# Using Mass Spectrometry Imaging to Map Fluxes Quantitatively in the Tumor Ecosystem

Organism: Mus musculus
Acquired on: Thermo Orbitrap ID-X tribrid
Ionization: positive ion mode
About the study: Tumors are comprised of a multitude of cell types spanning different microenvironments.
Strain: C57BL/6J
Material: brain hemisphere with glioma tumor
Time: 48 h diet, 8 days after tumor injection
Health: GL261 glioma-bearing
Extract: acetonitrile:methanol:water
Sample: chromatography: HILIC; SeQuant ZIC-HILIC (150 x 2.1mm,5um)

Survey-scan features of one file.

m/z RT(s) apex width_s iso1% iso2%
154.086 592 2.5e3 16 - -
130.086 594 1.6e4 10 - -
299.004 594 8.3e3 234 - -
84.081 594 7.7e3 14 - -
360.033 594 4.8e3 10 - -
114.055 594 2.3e3 37 - -
259.975 596 4.7e3 226 - -
81.045 598 5.7e4 17 - -
177.975 598 1.3e4 25 - -
112.051 598 8.5e3 16 - -
202.228 598 8.2e3 19 - -
103.075 598 6.6e3 14 - -
139.123 598 6.5e3 37 - -
188.070 598 5.9e3 64 - -
151.096 598 4.7e3 27 - -
159.113 598 3.9e3 115 - -
129.102 598 3.4e3 47 - -
83.060 600 7.7e3 12 - -
171.149 600 4.6e3 82 - -
166.086 600 4.0e3 10 - -
74.096 602 1.8e4 31 - -
236.934 602 7.5e3 35 - -
198.149 602 3.2e3 17 - -
87.044 604 9.9e3 8 - -
112.051 604 8.3e3 12 - -
115.087 604 7.7e3 14 - -
152.071 604 7.3e3 14 - -
203.139 604 3.8e3 165 - -
177.975 606 1.0e4 21 - -
121.086 606 9.4e3 14 - -
103.075 606 7.3e3 8 - -
93.045 606 5.1e3 14 - -
78.009 606 3.3e3 47 - -
104.037 607 1.1e4 16 - -
93.040 607 9.6e3 31 - -
130.050 607 7.4e3 14 - -
239.149 607 2.9e3 27 - -
74.096 609 6.0e4 50 - -
145.134 609 1.2e4 21 - -
214.927 609 4.3e3 16 - -
